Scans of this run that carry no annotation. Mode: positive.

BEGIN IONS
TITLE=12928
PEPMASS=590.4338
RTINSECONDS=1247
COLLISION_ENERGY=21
102.1278 999
134.1275 144
220.9776 145
254.8845 147
330.8441 427
506.9019 152
590.4318 313
END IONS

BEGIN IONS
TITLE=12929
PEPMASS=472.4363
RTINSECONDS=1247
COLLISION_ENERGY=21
62.0054 282
88.9285 302
89.9750 324
102.1278 999
121.9783 315
142.0310 272
189.1776 274
END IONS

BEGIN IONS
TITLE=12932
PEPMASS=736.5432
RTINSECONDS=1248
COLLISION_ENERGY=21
147.0514 27
174.9165 31
204.8015 27
204.8558 27
260.8686 27
293.8755 32
495.2643 49
518.9725 29
551.3292 96
587.9569 31
588.4358 30
607.3905 131
663.4512 152
736.5425 999
END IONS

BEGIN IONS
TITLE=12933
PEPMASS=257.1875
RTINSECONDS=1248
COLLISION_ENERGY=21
75.0923 9
84.1121 8
103.9212 9
119.9727 9
195.0125 17
196.0056 12
257.1876 999
END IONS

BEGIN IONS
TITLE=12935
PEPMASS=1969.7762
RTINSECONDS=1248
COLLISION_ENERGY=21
166.4630 791
172.3577 793
193.5215 841
300.5664 865
513.2374 902
709.5147 944
792.2660 999
1594.9313 899
1694.3636 989
END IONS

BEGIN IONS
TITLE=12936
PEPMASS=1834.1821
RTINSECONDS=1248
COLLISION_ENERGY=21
164.7014 729
176.8857 752
244.0460 774
344.0873 793
460.0773 999
985.4962 792
END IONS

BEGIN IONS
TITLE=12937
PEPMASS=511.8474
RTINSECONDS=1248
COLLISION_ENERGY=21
83.9669 409
89.0597 764
260.9646 413
268.8879 431
294.0811 404
327.2038 999
334.1284 437
406.7934 982
431.1612 477
465.8372 457
END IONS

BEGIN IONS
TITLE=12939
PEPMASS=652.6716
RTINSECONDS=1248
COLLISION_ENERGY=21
79.0269 80
88.1120 999
92.8913 74
97.1194 88
158.0043 72
173.8506 68
180.8089 66
403.7554 74
565.5647 97
652.6729 351
END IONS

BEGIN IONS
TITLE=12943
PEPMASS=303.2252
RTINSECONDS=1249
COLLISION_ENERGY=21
79.9053 64
88.1121 106
102.1276 999
END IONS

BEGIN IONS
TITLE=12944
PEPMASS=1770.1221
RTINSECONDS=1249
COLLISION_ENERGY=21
156.4378 882
207.0639 877
313.8203 798
346.3059 793
410.6213 999
430.7788 851
440.0168 778
931.3386 855
1056.4360 916
1754.7853 881
1763.9601 897
END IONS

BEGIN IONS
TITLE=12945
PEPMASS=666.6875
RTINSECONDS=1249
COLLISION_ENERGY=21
75.9229 54
79.0254 54
83.9217 50
88.9438 46
102.0216 51
102.1276 999
107.0693 62
120.1162 50
254.8532 56
473.7034 49
565.5637 139
610.4059 52
666.6888 254
END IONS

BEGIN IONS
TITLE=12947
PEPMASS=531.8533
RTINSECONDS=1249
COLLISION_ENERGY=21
131.8358 260
142.1229 999
163.9032 296
384.9039 290
398.1892 255
END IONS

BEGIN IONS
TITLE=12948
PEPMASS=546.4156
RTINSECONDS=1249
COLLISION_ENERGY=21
71.9804 244
89.9741 226
104.0729 315
156.1382 999
242.1872 241
END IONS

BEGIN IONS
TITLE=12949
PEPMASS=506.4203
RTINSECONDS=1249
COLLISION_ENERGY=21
57.9609 860
60.1590 937
78.6660 814
79.3609 869
91.4502 999
96.6913 851
103.6094 859
148.2383 780
182.3869 910
200.2489 940
219.6445 925
243.8885 836
END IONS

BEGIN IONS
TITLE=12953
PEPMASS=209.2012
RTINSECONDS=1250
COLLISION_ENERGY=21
149.0232 39
167.0338 6
209.2010 999
END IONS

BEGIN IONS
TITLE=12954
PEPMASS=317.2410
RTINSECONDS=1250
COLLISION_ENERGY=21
102.1277 999
187.7795 74
202.8901 79
254.7174 86
266.2486 85
END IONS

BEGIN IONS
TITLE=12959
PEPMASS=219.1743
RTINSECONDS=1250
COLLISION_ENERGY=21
62.9476 21
166.1254 21
219.1743 999
END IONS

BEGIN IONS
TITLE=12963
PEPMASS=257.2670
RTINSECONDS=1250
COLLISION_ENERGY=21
77.9037 10
125.1075 10
130.9818 20
195.0129 30
231.2917 8
245.8338 10
257.2668 999
END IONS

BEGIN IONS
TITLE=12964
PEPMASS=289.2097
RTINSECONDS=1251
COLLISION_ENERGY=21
88.1121 999
172.9767 115
189.8528 104
241.1111 101
247.0396 107
END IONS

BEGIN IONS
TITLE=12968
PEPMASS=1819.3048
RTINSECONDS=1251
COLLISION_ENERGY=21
154.2547 735
158.8084 999
188.9464 747
383.3697 721
528.0417 779
631.1992 811
698.1075 769
732.4072 768
1039.0876 836
1054.6656 866
1447.8676 784
END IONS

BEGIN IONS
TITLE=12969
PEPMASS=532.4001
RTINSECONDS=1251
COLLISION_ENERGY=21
91.0592 188
142.1227 999
367.3780 211
420.0296 175
END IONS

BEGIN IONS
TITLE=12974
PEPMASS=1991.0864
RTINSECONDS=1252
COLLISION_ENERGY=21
162.1247 828
186.6940 759
201.1855 724
543.6336 652
555.2288 633
882.5023 839
1693.9999 999
1747.0287 773
1878.4330 759
END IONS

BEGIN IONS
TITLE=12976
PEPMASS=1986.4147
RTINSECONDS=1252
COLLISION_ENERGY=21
151.2477 788
156.1948 830
342.9173 853
998.5662 999
1149.6331 868
1476.4885 963
END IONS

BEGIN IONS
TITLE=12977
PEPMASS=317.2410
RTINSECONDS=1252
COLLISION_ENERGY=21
86.0675 721
95.9134 677
102.1277 999
102.8904 806
122.8950 652
END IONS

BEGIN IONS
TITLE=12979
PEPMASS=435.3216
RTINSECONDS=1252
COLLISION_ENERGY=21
132.9387 517
151.9200 471
165.1935 519
200.8047 536
202.0656 999
346.2130 559
END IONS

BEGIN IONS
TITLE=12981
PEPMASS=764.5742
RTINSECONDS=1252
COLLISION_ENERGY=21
102.1277 999
764.5742 360
END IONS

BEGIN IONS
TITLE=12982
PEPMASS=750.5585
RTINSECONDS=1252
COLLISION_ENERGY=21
88.1120 999
750.5581 590
END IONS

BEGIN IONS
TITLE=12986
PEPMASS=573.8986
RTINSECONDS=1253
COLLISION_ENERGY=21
62.7478 819
69.6085 840
71.7482 910
89.0412 769
158.8282 880
207.6087 999
557.1354 863
END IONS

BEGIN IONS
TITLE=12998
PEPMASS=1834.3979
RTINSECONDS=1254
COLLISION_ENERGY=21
156.5718 879
171.7630 999
205.7217 845
296.6340 873
400.4666 924
601.8340 921
629.9143 895
END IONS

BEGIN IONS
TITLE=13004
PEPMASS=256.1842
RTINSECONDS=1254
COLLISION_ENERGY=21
125.1074 7
194.0091 46
256.1840 999
END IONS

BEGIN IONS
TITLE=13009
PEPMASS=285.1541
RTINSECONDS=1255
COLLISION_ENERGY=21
116.9661 324
159.0130 537
173.2187 77
196.9742 74
199.0453 85
201.0605 331
241.0913 277
243.1070 725
260.9559 75
285.1537 999
END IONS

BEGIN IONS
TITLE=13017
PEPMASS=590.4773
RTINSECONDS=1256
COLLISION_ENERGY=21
72.0396 192
73.9722 175
102.1278 999
233.1448 179
242.0555 206
262.2821 178
330.8451 251
END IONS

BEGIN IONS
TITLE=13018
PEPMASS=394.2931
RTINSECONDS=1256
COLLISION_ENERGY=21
60.0104 330
144.8390 332
150.0266 335
200.8885 288
209.1173 999
377.1958 305
394.2962 372
END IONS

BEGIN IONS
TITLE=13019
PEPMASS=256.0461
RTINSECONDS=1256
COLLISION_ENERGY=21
125.1073 106
194.0092 697
256.0460 999
END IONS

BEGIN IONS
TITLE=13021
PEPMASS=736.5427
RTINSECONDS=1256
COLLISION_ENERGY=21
196.0498 29
228.8671 28
296.1289 28
309.8177 28
472.9549 28
551.3277 104
607.3902 131
663.4536 82
736.5427 999
END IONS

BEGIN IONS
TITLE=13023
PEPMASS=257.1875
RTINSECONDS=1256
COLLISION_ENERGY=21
56.9860 10
103.9363 9
173.0514 8
195.0122 28
196.0050 11
231.0959 9
249.7341 9
257.1874 999
END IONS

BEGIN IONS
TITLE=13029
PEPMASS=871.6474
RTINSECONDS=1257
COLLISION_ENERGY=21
105.9395 95
177.9424 117
209.2011 999
377.7174 101
507.3966 104
871.6542 124
END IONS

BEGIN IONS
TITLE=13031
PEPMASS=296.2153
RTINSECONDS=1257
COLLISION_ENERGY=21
90.9766 19
125.1072 194
207.1856 415
296.2154 999
END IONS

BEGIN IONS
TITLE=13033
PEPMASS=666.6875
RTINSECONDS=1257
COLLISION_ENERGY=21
102.1276 999
194.8590 46
226.0180 48
484.9041 45
553.3299 52
565.5619 114
610.3959 60
666.6863 183
END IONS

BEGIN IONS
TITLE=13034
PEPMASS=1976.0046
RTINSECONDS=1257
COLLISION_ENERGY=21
182.3258 697
193.1840 795
322.1633 721
342.7391 676
401.1654 786
531.4122 829
875.1161 667
884.6400 999
912.2122 778
1080.2335 712
1189.5872 781
1494.3948 821
1611.3967 754
END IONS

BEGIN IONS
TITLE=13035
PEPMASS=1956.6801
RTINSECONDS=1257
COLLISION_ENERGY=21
172.1003 216
203.0856 999
225.1853 229
334.1856 196
341.8611 213
510.1393 216
621.3221 244
651.9883 217
700.6859 228
922.1259 228
END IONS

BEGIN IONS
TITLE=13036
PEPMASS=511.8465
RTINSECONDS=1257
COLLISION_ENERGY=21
89.0599 848
133.0862 611
149.9388 528
279.7528 621
291.7932 523
327.2011 836
368.2911 651
469.8005 999
END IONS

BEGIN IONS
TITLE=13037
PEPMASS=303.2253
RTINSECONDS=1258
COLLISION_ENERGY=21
102.1277 999
169.1444 65
173.1974 67
229.0564 71
END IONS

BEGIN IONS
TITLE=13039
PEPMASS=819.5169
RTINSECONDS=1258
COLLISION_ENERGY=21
97.9152 470
136.1048 582
156.1749 999
188.9325 470
303.6835 518
412.8313 563
END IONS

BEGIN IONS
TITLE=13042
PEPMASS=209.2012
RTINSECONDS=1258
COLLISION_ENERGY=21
149.0233 36
167.0337 6
209.2010 999
END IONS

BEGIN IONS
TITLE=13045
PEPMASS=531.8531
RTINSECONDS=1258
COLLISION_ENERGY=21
142.1227 999
146.1796 322
185.8568 369
189.0688 407
230.0811 373
430.3243 354
END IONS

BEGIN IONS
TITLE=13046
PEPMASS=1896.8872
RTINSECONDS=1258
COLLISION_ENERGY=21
215.4028 999
694.8185 940
1730.4545 963
END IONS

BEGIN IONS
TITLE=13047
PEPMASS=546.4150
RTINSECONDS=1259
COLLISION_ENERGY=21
62.9407 333
150.1028 391
156.1382 999
269.8086 369
310.7533 345
352.0323 349
382.3140 330
408.4800 351
END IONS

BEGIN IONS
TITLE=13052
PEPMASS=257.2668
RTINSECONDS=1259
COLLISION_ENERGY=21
66.0587 10
74.0267 9
173.0286 10
195.0129 14
196.0057 16
225.7610 10
257.2668 999
END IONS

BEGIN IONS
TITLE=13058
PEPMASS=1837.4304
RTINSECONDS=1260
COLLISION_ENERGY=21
169.0841 965
183.9570 879
183.9985 743
189.2093 834
202.3049 742
218.1631 918
304.5683 982
363.8315 847
536.5107 875
968.9476 999
1362.4208 982
END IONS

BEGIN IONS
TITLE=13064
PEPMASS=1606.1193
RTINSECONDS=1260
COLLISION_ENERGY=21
156.3541 772
186.1375 873
203.7934 755
237.4100 738
841.9405 999
1245.4750 818
END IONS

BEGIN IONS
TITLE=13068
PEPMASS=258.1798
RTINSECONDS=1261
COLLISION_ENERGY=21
65.0578 29
137.0819 35
196.0051 119
234.1908 31
258.1786 999
END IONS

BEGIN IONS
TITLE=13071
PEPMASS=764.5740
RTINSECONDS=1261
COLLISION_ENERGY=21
102.1276 999
764.5738 362
END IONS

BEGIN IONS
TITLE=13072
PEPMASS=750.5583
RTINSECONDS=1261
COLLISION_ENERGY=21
88.1120 999
750.5579 568
END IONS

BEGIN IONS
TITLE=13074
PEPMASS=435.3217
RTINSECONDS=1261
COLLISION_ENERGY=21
73.0841 234
92.1026 273
121.0793 256
157.0478 243
279.1696 302
289.2350 271
314.0338 287
334.0688 239
405.7036 320
407.7458 260
427.3475 246
431.4287 226
435.3249 999
END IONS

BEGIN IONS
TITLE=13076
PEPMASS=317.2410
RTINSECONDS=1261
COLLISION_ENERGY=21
81.0872 89
102.1277 999
222.0692 84
223.8044 88
END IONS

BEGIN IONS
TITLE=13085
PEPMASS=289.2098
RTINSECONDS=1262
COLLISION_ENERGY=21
88.1120 999
95.9816 96
115.0169 93
277.3459 96
END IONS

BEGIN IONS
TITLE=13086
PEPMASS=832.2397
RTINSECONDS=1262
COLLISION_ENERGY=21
146.1853 68
170.1903 85
221.0847 95
225.0430 81
239.0954 91
281.0508 120
299.0620 165
355.0702 464
415.0382 123
642.2666 71
644.3518 58
646.1425 70
832.2378 999
END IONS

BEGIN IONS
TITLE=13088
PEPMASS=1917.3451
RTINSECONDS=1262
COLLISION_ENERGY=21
229.2967 768
270.9939 836
299.0909 818
662.0002 907
998.5332 813
1700.3127 999
END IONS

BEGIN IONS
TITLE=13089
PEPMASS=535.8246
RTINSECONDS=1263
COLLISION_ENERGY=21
168.0863 190
170.8177 213
172.7899 202
315.7496 210
317.9390 183
329.2356 190
330.8448 999
412.4875 179
415.0381 218
419.4198 168
453.2064 183
476.7747 313
535.8244 496
END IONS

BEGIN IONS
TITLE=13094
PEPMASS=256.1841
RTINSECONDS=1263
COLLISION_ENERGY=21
125.1073 7
174.1061 5
194.0093 44
256.1841 999
END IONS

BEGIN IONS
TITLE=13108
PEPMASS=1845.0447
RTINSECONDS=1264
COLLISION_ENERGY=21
155.9266 869
192.0353 820
524.7772 926
874.6013 854
1361.5453 943
1383.4465 999
END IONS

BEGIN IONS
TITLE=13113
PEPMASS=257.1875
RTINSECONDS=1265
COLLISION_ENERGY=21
61.0138 8
139.0948 8
140.0929 8
195.0126 17
196.0047 17
234.1699 9
249.7959 9
257.1876 999
END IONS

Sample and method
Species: Homo sapiens; human cytomegalovirus
MS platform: Thermo Orbitrap Exploris 240
Time: 72 hours post infection
Dose: 100 ug/mL
Material: cultured primary fibroblast cells
Treatment: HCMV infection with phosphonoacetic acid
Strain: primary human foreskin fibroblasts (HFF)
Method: positive mode, reversed phase C18
Project: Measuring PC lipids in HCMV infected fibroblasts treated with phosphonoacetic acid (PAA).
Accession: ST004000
